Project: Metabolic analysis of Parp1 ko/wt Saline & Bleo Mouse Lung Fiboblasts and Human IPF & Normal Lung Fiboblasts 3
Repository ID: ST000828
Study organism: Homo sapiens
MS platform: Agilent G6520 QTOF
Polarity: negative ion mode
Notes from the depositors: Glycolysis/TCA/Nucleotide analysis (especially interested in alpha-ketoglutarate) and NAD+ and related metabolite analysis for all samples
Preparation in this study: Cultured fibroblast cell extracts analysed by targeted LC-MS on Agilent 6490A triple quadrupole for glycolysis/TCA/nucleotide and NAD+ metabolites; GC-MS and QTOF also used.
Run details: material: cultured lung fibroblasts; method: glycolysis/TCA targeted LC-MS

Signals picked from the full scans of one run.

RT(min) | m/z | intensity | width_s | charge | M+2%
17.20 | 1034.989 | 4.6e2 | 76 | - | -
17.27 | 192.066 | 5.4e2 | 20 | - | -
17.27 | 129.090 | 5.1e2 | 24 | - | -
17.27 | 313.971 | 4.5e2 | 6 | - | -
17.29 | 143.104 | 7.5e2 | 16 | - | -
17.29 | 223.020 | 6.4e2 | 21 | - | -
17.29 | 197.804 | 5.0e2 | 10 | - | -
17.29 | 188.981 | 5.0e2 | 8 | - | -
17.30 | 143.107 | 1.0e3 | 49 | - | -
17.30 | 115.075 | 8.5e2 | 39 | - | -
17.30 | 263.048 | 5.3e2 | 14 | - | -
17.30 | 255.824 | 5.1e2 | 20 | - | -
17.32 | 542.067 | 9.6e2 | 10 | - | -
17.32 | 267.045 | 7.3e2 | 14 | - | -
17.32 | 199.169 | 5.3e2 | 18 | - | -
17.34 | 498.974 | 8.9e2 | 13 | - | -
17.35 | 325.005 | 6.5e2 | 11 | - | -
17.39 | 260.024 | 8.3e2 | 9 | - | -
17.39 | 155.947 | 6.1e2 | 37 | - | -
17.39 | 253.216 | 5.9e2 | 9 | - | -
17.39 | 433.299 | 5.9e2 | 8 | - | -
17.40 | 284.268 | 9.1e2 | 21 | - | -
17.40 | 285.096 | 7.3e2 | 6 | - | -
17.40 | 130.088 | 6.0e2 | 25 | - | -
17.40 | 387.008 | 5.8e2 | 17 | - | -
17.40 | 428.986 | 5.2e2 | 8 | - | -
17.40 | 525.072 | 5.0e2 | 14 | - | -
17.42 | 323.000 | 9.2e2 | 18 | - | -
17.42 | 330.906 | 8.5e2 | 8 | - | -
17.42 | 306.995 | 5.5e2 | 10 | - | -
17.44 | 270.938 | 8.2e2 | 18 | - | -
17.44 | 241.217 | 7.8e2 | 29 | - | -
17.44 | 199.000 | 5.3e2 | 7 | - | -
17.45 | 356.989 | 6.9e2 | 12 | - | -
17.45 | 134.897 | 6.8e2 | 13 | - | -
17.45 | 391.572 | 6.2e2 | 12 | - | -
17.47 | 289.947 | 9.6e2 | 8 | - | -
17.47 | 487.290 | 8.7e2 | 11 | - | -
17.47 | 192.959 | 7.7e2 | 18 | - | -
17.47 | 444.906 | 5.9e2 | 14 | - | -
17.47 | 134.892 | 5.2e2 | 7 | - | -
17.49 | 426.878 | 5.8e2 | 5 | - | -
17.50 | 193.052 | 9.4e2 | 41 | - | -
17.50 | 290.946 | 6.9e2 | 11 | - | -
17.50 | 299.000 | 6.0e2 | 27 | - | -
17.50 | 365.927 | 5.9e2 | 10 | - | -
17.53 | 281.247 | 8.9e2 | 59 | - | -
17.53 | 176.047 | 8.6e2 | 14 | - | -
17.53 | 270.940 | 6.0e2 | 18 | - | -
17.55 | 391.566 | 7.4e2 | 7 | - | -
17.60 | 305.026 | 5.3e2 | 8 | - | -
17.60 | 174.061 | 4.7e2 | 8 | - | -
17.62 | 257.924 | 7.4e2 | 8 | - | -
17.63 | 306.074 | 6.5e2 | 31 | - | -
17.63 | 686.099 | 5.7e2 | 13 | - | -
17.63 | 255.819 | 4.6e2 | 10 | - | -
17.65 | 133.009 | 9.3e2 | 6 | - | -
17.65 | 284.264 | 8.2e2 | 6 | - | -
17.68 | 364.889 | 7.5e2 | 21 | - | -
17.70 | 214.912 | 5.9e2 | 6 | - | -
17.72 | 346.056 | 1.1e3 | 12 | - | -
17.72 | 396.865 | 6.8e2 | 60 | - | -
17.72 | 255.824 | 4.6e2 | 8 | - | -
17.73 | 257.819 | 5.2e2 | 10 | - | -
17.73 | 130.086 | 4.6e2 | 15 | - | -
17.75 | 311.907 | 4.9e2 | 17 | - | -
17.75 | 728.994 | 4.8e2 | 42 | - | -
17.77 | 284.268 | 9.0e2 | 9 | - | -
17.78 | 136.935 | 1.0e3 | 36 | - | -
17.78 | 939.995 | 5.2e2 | 41 | - | -
17.78 | 325.012 | 4.6e2 | 10 | - | -
17.80 | 209.934 | 9.2e2 | 30 | - | -
17.80 | 259.919 | 5.7e2 | 8 | - | -
17.82 | 292.890 | 8.8e2 | 54 | - | -
17.82 | 314.903 | 8.7e2 | 13 | - | -
17.82 | 489.280 | 6.3e2 | 36 | - | -
17.82 | 114.934 | 4.8e2 | 7 | - | -
17.83 | 755.981 | 1.0e3 | 25 | - | -
17.83 | 227.198 | 6.0e2 | 6 | - | -
17.83 | 989.002 | 4.6e2 | 11 | - | -
17.85 | 909.056 | 6.9e2 | 30 | - | -
17.85 | 269.243 | 4.9e2 | 9 | - | -
17.88 | 134.891 | 6.9e2 | 9 | - | -
17.88 | 130.086 | 5.5e2 | 28 | - | -
17.88 | 257.823 | 5.5e2 | 15 | - | -
17.90 | 174.058 | 5.3e2 | 8 | - | -
17.90 | 503.273 | 4.8e2 | 37 | - | -
17.92 | 325.014 | 5.8e2 | 11 | - | -
17.92 | 338.894 | 5.1e2 | 30 | - | -
17.92 | 129.089 | 4.8e2 | 13 | - | -
17.92 | 984.161 | 4.6e2 | 11 | - | -
17.93 | 339.027 | 6.2e2 | 20 | - | -
17.93 | 337.898 | 6.2e2 | 48 | - | -
17.93 | 1007.994 | 5.7e2 | 26 | - | -
17.93 | 223.020 | 4.9e2 | 18 | - | -
17.93 | 133.009 | 4.9e2 | 8 | - | -
17.93 | 757.978 | 4.9e2 | 16 | - | -
17.95 | 709.939 | 5.5e2 | 76 | - | -
17.95 | 176.987 | 5.2e2 | 13 | - | -
17.97 | 171.137 | 9.7e2 | 37 | - | -
17.97 | 1080.006 | 6.9e2 | 32 | - | -
17.97 | 259.917 | 6.3e2 | 6 | - | -
17.98 | 193.051 | 8.7e2 | 14 | - | -
17.98 | 366.889 | 4.9e2 | 17 | - | -
17.98 | 470.256 | 4.6e2 | 34 | - | -
18.00 | 235.179 | 8.4e2 | 29 | - | -
18.00 | 208.070 | 6.0e2 | 46 | - | -
18.03 | 314.906 | 7.8e2 | 32 | - | -
18.03 | 276.932 | 6.5e2 | 29 | - | -
18.05 | 755.987 | 8.1e2 | 10 | - | -
18.07 | 306.078 | 8.2e2 | 12 | - | -
18.07 | 968.997 | 4.6e2 | 59 | - | -
18.08 | 332.914 | 6.8e2 | 44 | - | -
18.08 | 313.907 | 5.9e2 | 44 | - | -
18.08 | 150.938 | 5.1e2 | 14 | - | -
18.08 | 259.922 | 4.6e2 | 13 | - | -
18.10 | 173.959 | 9.0e2 | 6 | - | -
18.10 | 192.957 | 7.3e2 | 11 | - | -
18.10 | 155.945 | 6.8e2 | 20 | - | -
18.10 | 269.248 | 5.2e2 | 11 | - | -
18.11 | 143.106 | 8.2e2 | 33 | - | -
18.11 | 176.043 | 5.7e2 | 5 | - | -
18.13 | 214.913 | 6.7e2 | 33 | - | -
18.13 | 223.017 | 5.8e2 | 9 | - | -
18.13 | 155.948 | 4.9e2 | 15 | - | -
18.15 | 209.932 | 1.0e3 | 26 | - | -
18.15 | 757.981 | 4.6e2 | 8 | - | -
18.15 | 1034.996 | 4.6e2 | 9 | - | -
18.16 | 156.942 | 4.7e2 | 8 | - | -
18.18 | 310.900 | 7.1e2 | 41 | - | -
18.18 | 193.055 | 6.1e2 | 7 | - | -
18.18 | 337.893 | 6.0e2 | 12 | - | -
18.20 | 882.020 | 6.3e2 | 121 | - | -
18.20 | 335.901 | 5.6e2 | 34 | - | -
18.20 | 174.057 | 5.1e2 | 7 | - | -
18.21 | 253.214 | 6.2e2 | 20 | - | -
18.25 | 285.100 | 7.8e2 | 22 | - | -
18.25 | 311.909 | 6.9e2 | 21 | - | -
18.25 | 325.019 | 5.8e2 | 8 | - | -
18.26 | 211.933 | 5.7e2 | 18 | - | -
18.26 | 248.043 | 4.8e2 | 12 | - | -
18.28 | 299.004 | 7.9e2 | 59 | - | -
18.31 | 314.912 | 6.8e2 | 15 | - | -
18.31 | 489.289 | 4.6e2 | 5 | - | -
18.33 | 265.041 | 6.2e2 | 16 | - | -
18.33 | 335.898 | 5.2e2 | 6 | - | -
18.36 | 176.983 | 8.2e2 | 62 | - | -
18.36 | 255.822 | 6.4e2 | 23 | - | -
18.36 | 366.885 | 4.7e2 | 9 | - | -
18.38 | 310.989 | 5.9e2 | 13 | - | -
18.38 | 130.087 | 5.9e2 | 29 | - | -
18.41 | 116.968 | 9.1e2 | 19 | - | -
18.41 | 337.897 | 6.1e2 | 16 | - | -
18.41 | 129.091 | 4.7e2 | 28 | - | -
18.43 | 325.009 | 7.1e2 | 19 | - | -
18.43 | 192.953 | 5.9e2 | 22 | - | -
18.43 | 153.868 | 5.1e2 | 15 | - | -
18.45 | 352.855 | 8.5e2 | 21 | - | -
18.45 | 176.045 | 7.6e2 | 17 | - | -
18.45 | 581.956 | 7.1e2 | 121 | - | -
18.45 | 171.138 | 7.0e2 | 22 | - | -
18.45 | 195.031 | 6.5e2 | 12 | - | -
18.45 | 428.837 | 6.3e2 | 29 | - | -
18.45 | 137.890 | 5.9e2 | 17 | - | -
18.45 | 984.970 | 4.7e2 | 13 | - | -
18.46 | 285.103 | 9.2e2 | 6 | - | -
18.48 | 132.899 | 8.4e2 | 11 | - | -
18.48 | 281.248 | 8.0e2 | 28 | - | -
18.48 | 177.896 | 7.3e2 | 15 | - | -
18.48 | 198.952 | 5.4e2 | 25 | - | -
18.48 | 160.840 | 4.7e2 | 7 | - | -
18.50 | 234.921 | 1.1e3 | 13 | - | -
18.50 | 314.906 | 8.1e2 | 23 | - | -
18.51 | 159.889 | 7.7e2 | 9 | - | -
18.53 | 305.025 | 5.9e2 | 11 | - | -
18.53 | 693.970 | 5.1e2 | 45 | - | -
18.55 | 155.945 | 7.6e2 | 18 | - | -
18.55 | 332.912 | 5.5e2 | 6 | - | -
18.56 | 1005.970 | 9.7e2 | 61 | - | -
18.56 | 978.977 | 8.4e2 | 32 | - | -
18.58 | 310.898 | 7.9e2 | 9 | - | -
18.58 | 1007.985 | 7.1e2 | 38 | - | -
18.58 | 235.178 | 6.2e2 | 33 | - | -
18.58 | 940.000 | 4.7e2 | 31 | - | -
18.60 | 121.031 | 8.3e2 | 37 | - | -
18.60 | 193.053 | 6.3e2 | 24 | - | -
18.60 | 311.905 | 5.4e2 | 20 | - | -
18.63 | 276.934 | 4.8e2 | 29 | - | -
18.65 | 364.889 | 7.2e2 | 16 | - | -
18.65 | 709.942 | 5.6e2 | 41 | - | -
18.65 | 162.838 | 4.6e2 | 16 | - | -
18.66 | 257.927 | 5.2e2 | 6 | - | -
18.66 | 142.019 | 4.7e2 | 7 | - | -
18.68 | 241.217 | 8.8e2 | 70 | - | -
18.70 | 261.062 | 1.0e3 | 22 | - | -
18.70 | 276.929 | 4.7e2 | 10 | - | -
18.71 | 314.909 | 9.2e2 | 7 | - | -
18.71 | 337.894 | 5.5e2 | 15 | - | -
18.71 | 270.934 | 4.7e2 | 18 | - | -
18.73 | 396.866 | 5.4e2 | 19 | - | -
18.73 | 214.913 | 5.1e2 | 19 | - | -
18.73 | 331.919 | 4.5e2 | 14 | - | -
18.74 | 176.043 | 1.0e3 | 17 | - | -
18.74 | 292.890 | 9.6e2 | 46 | - | -
18.74 | 444.241 | 4.7e2 | 11 | - | -
18.76 | 285.097 | 9.1e2 | 36 | - | -
18.78 | 314.905 | 9.1e2 | 15 | - | -
18.78 | 503.278 | 5.0e2 | 13 | - | -
18.78 | 199.169 | 5.0e2 | 9 | - | -
18.79 | 313.907 | 6.1e2 | 8 | - | -
18.79 | 171.098 | 5.0e2 | 4 | - | -
18.81 | 176.046 | 7.3e2 | 16 | - | -
18.81 | 289.904 | 4.7e2 | 8 | - | -
18.81 | 325.013 | 4.6e2 | 7 | - | -
18.83 | 257.817 | 5.6e2 | 9 | - | -
18.83 | 1034.995 | 4.7e2 | 9 | - | -
18.83 | 435.082 | 4.6e2 | 11 | - | -
18.84 | 273.881 | 7.8e2 | 24 | - | -
18.84 | 227.201 | 7.4e2 | 54 | - | -
18.86 | 129.090 | 5.9e2 | 35 | - | -
18.86 | 501.255 | 4.7e2 | 11 | - | -
18.89 | 488.278 | 4.8e2 | 13 | - | -
18.91 | 156.947 | 4.7e2 | 11 | - | -
18.93 | 174.987 | 8.5e2 | 10 | - | -
18.93 | 171.136 | 7.9e2 | 6 | - | -
18.93 | 337.899 | 5.4e2 | 29 | - | -
18.93 | 198.958 | 4.6e2 | 8 | - | -
18.94 | 396.864 | 7.8e2 | 23 | - | -
18.94 | 433.289 | 5.9e2 | 8 | - | -
18.96 | 364.887 | 1.1e3 | 27 | - | -
18.96 | 984.008 | 9.7e2 | 15 | - | -
18.96 | 311.908 | 5.9e2 | 32 | - | -
18.96 | 276.929 | 5.7e2 | 12 | - | -
18.96 | 513.294 | 5.1e2 | 12 | - | -
18.96 | 248.044 | 4.9e2 | 11 | - | -
18.98 | 261.060 | 1.1e3 | 10 | - | -
18.98 | 241.214 | 7.5e2 | 24 | - | -
18.98 | 255.821 | 5.6e2 | 16 | - | -
18.99 | 193.052 | 6.1e2 | 8 | - | -
18.99 | 366.888 | 5.0e2 | 29 | - | -
18.99 | 1034.986 | 4.6e2 | 7 | - | -
19.01 | 195.902 | 8.7e2 | 11 | - | -
19.01 | 332.912 | 7.6e2 | 22 | - | -
19.01 | 176.895 | 6.7e2 | 10 | - | -
19.01 | 255.092 | 6.5e2 | 12 | - | -
19.01 | 214.914 | 5.7e2 | 19 | - | -
19.01 | 155.943 | 5.0e2 | 5 | - | -
19.01 | 503.271 | 4.8e2 | 5 | - | -
19.03 | 595.011 | 8.3e2 | 14 | - | -
19.03 | 518.037 | 7.5e2 | 15 | - | -
19.03 | 335.899 | 7.0e2 | 26 | - | -
19.03 | 488.289 | 6.4e2 | 12 | - | -
19.03 | 260.923 | 4.6e2 | 12 | - | -
19.03 | 259.914 | 4.6e2 | 6 | - | -
19.04 | 310.900 | 8.2e2 | 32 | - | -
19.04 | 635.355 | 5.3e2 | 60 | - | -
19.06 | 299.077 | 7.5e2 | 17 | - | -
19.06 | 152.936 | 5.2e2 | 16 | - | -
19.06 | 313.904 | 4.7e2 | 14 | - | -
19.08 | 299.085 | 6.4e2 | 11 | - | -
19.08 | 155.947 | 6.4e2 | 6 | - | -
19.08 | 257.817 | 4.9e2 | 9 | - | -
19.09 | 249.033 | 9.8e2 | 13 | - | -
19.09 | 211.930 | 5.8e2 | 49 | - | -
19.09 | 337.894 | 5.5e2 | 13 | - | -
19.09 | 306.077 | 5.2e2 | 12 | - | -
19.11 | 116.966 | 8.4e2 | 14 | - | -
19.11 | 176.042 | 8.0e2 | 9 | - | -
19.11 | 335.902 | 6.8e2 | 22 | - | -
19.11 | 260.917 | 5.0e2 | 13 | - | -
19.13 | 314.908 | 7.7e2 | 8 | - | -
19.13 | 305.020 | 6.0e2 | 12 | - | -
19.13 | 223.017 | 4.9e2 | 14 | - | -
19.14 | 285.101 | 8.2e2 | 8 | - | -
19.14 | 176.985 | 5.4e2 | 12 | - | -
19.14 | 693.969 | 5.1e2 | 22 | - | -
19.16 | 292.887 | 6.3e2 | 10 | - | -
19.16 | 982.407 | 6.3e2 | 8 | - | -
19.16 | 130.088 | 5.2e2 | 19 | - | -
19.18 | 208.070 | 5.7e2 | 36 | - | -
19.18 | 728.993 | 4.9e2 | 52 | - | -
19.19 | 489.279 | 6.1e2 | 26 | - | -
19.19 | 444.240 | 4.7e2 | 24 | - | -
19.19 | 757.978 | 4.5e2 | 12 | - | -
19.21 | 257.815 | 5.8e2 | 9 | - | -
19.23 | 299.006 | 7.6e2 | 6 | - | -
19.23 | 116.970 | 6.7e2 | 6 | - | -
19.23 | 255.822 | 4.8e2 | 20 | - | -
19.24 | 281.247 | 9.9e2 | 9 | - | -
19.24 | 241.216 | 7.0e2 | 19 | - | -
19.24 | 909.054 | 5.9e2 | 69 | - | -
19.24 | 503.277 | 5.5e2 | 21 | - | -
19.29 | 193.050 | 7.8e2 | 14 | - | -
19.29 | 1007.984 | 6.2e2 | 21 | - | -
19.31 | 261.061 | 7.8e2 | 7 | - | -
19.31 | 199.170 | 4.9e2 | 5 | - | -
19.31 | 488.278 | 4.8e2 | 27 | - | -
19.32 | 192.957 | 4.6e2 | 12 | - | -
19.34 | 418.099 | 8.9e2 | 12 | - | -
19.34 | 90.018 | 8.6e2 | 17 | - | -
19.34 | 309.505 | 8.2e2 | 8 | - | -
19.34 | 433.293 | 7.8e2 | 130 | - | -
19.34 | 296.996 | 6.1e2 | 11 | - | -
19.34 | 455.969 | 4.7e2 | 15 | - | -
19.34 | 150.934 | 4.6e2 | 7 | - | -
19.36 | 89.043 | 9.3e2 | 14 | - | -
19.36 | 176.045 | 8.4e2 | 21 | - | -
19.36 | 147.029 | 4.9e2 | 17 | - | -
19.39 | 171.136 | 9.4e2 | 37 | - | -
19.39 | 111.008 | 8.3e2 | 12 | - | -
19.39 | 285.100 | 8.2e2 | 8 | - | -
19.39 | 489.284 | 6.3e2 | 8 | - | -
19.39 | 764.042 | 5.2e2 | 8 | - | -
19.39 | 223.020 | 5.1e2 | 21 | - | -
19.39 | 198.952 | 5.0e2 | 10 | - | -
19.41 | 293.996 | 8.6e2 | 13 | - | -
19.41 | 1007.998 | 5.6e2 | 17 | - | -
19.41 | 71.031 | 5.6e2 | 16 | - | -
19.42 | 827.988 | 8.2e2 | 12 | - | -
19.42 | 193.044 | 6.3e2 | 9 | - | -
19.44 | 430.115 | 7.0e2 | 20 | - | -
19.44 | 432.114 | 4.9e2 | 18 | - | -
19.46 | 208.071 | 7.7e2 | 10 | - | -
19.46 | 191.142 | 5.3e2 | 9 | - | -
19.46 | 161.020 | 5.0e2 | 9 | - | -
19.47 | 129.021 | 9.0e2 | 25 | - | -
19.47 | 371.970 | 6.1e2 | 8 | - | -
19.47 | 709.939 | 5.8e2 | 36 | - | -
19.47 | 255.820 | 5.4e2 | 20 | - | -
19.47 | 1007.978 | 4.8e2 | 7 | - | -
19.47 | 969.003 | 4.6e2 | 16 | - | -
19.51 | 299.006 | 7.0e2 | 61 | - | -
19.51 | 156.945 | 5.9e2 | 14 | - | -
19.52 | 154.994 | 9.4e2 | 20 | - | -
19.52 | 155.948 | 7.0e2 | 14 | - | -
19.52 | 136.890 | 6.7e2 | 12 | - | -
19.52 | 241.218 | 5.1e2 | 15 | - | -
19.54 | 209.933 | 7.0e2 | 15 | - | -
19.54 | 199.168 | 5.8e2 | 12 | - | -
19.56 | 285.099 | 8.9e2 | 23 | - | -
19.56 | 206.966 | 7.0e2 | 12 | - | -
19.56 | 241.214 | 6.2e2 | 14 | - | -
19.56 | 470.247 | 4.9e2 | 8 | - | -
19.59 | 196.976 | 7.5e2 | 8 | - | -
19.59 | 259.917 | 6.1e2 | 10 | - | -
19.59 | 155.945 | 6.0e2 | 12 | - | -
19.61 | 343.070 | 8.2e2 | 23 | - | -
19.64 | 755.983 | 1.0e3 | 126 | - | -
19.66 | 982.517 | 4.6e2 | 9 | - | -
19.67 | 1080.008 | 8.5e2 | 34 | - | -
19.67 | 1010.022 | 5.3e2 | 28 | - | -
19.67 | 1034.989 | 5.2e2 | 35 | - | -
19.67 | 707.992 | 4.9e2 | 12 | - | -
19.69 | 214.912 | 5.9e2 | 14 | - | -
19.69 | 470.254 | 5.8e2 | 19 | - | -
19.69 | 444.236 | 4.7e2 | 18 | - | -
19.71 | 456.962 | 6.6e2 | 6 | - | -
19.71 | 196.904 | 5.3e2 | 40 | - | -
19.71 | 503.271 | 4.8e2 | 15 | - | -
19.72 | 223.020 | 1.0e3 | 7 | - | -
19.72 | 284.267 | 9.1e2 | 99 | - | -
19.72 | 281.248 | 7.3e2 | 8 | - | -
19.72 | 171.138 | 7.2e2 | 23 | - | -
19.72 | 887.981 | 5.8e2 | 7 | - | -
19.72 | 276.935 | 5.5e2 | 19 | - | -
19.72 | 989.021 | 5.4e2 | 8 | - | -
19.72 | 1177.237 | 5.0e2 | 50 | - | -
19.72 | 325.017 | 4.9e2 | 10 | - | -
19.72 | 257.817 | 4.8e2 | 19 | - | -
19.72 | 725.534 | 4.7e2 | 19 | - | -
19.74 | 1005.969 | 9.7e2 | 39 | - | -
19.74 | 121.031 | 8.1e2 | 11 | - | -
19.74 | 785.976 | 8.0e2 | 9 | - | -
19.74 | 882.020 | 7.4e2 | 28 | - | -
19.74 | 1008.002 | 6.2e2 | 12 | - | -
19.74 | 994.029 | 4.7e2 | 78 | - | -
19.76 | 241.219 | 5.5e2 | 10 | - | -
19.77 | 940.001 | 7.5e2 | 12 | - | -
19.77 | 292.892 | 7.4e2 | 16 | - | -
19.77 | 142.020 | 6.2e2 | 30 | - | -
19.77 | 968.993 | 4.6e2 | 13 | - | -
19.79 | 195.905 | 5.0e2 | 48 | - | -
19.81 | 337.899 | 7.9e2 | 18 | - | -
19.82 | 115.074 | 7.5e2 | 20 | - | -
19.82 | 235.179 | 6.7e2 | 11 | - | -
19.82 | 132.996 | 5.4e2 | 8 | - | -
19.82 | 515.289 | 4.6e2 | 24 | - | -
19.82 | 866.001 | 4.6e2 | 16 | - | -
19.84 | 488.279 | 4.9e2 | 7 | - | -
19.86 | 978.975 | 9.5e2 | 41 | - | -
19.86 | 1063.019 | 8.3e2 | 65 | - | -
19.86 | 935.963 | 8.1e2 | 5 | - | -
19.86 | 882.026 | 7.0e2 | 40 | - | -
19.86 | 1032.011 | 5.6e2 | 16 | - | -
19.86 | 212.930 | 5.0e2 | 20 | - | -
19.86 | 989.009 | 5.0e2 | 12 | - | -
19.86 | 474.841 | 4.6e2 | 15 | - | -
19.87 | 314.904 | 1.0e3 | 5 | - | -
19.87 | 208.069 | 5.9e2 | 64 | - | -
19.87 | 693.972 | 5.5e2 | 67 | - | -
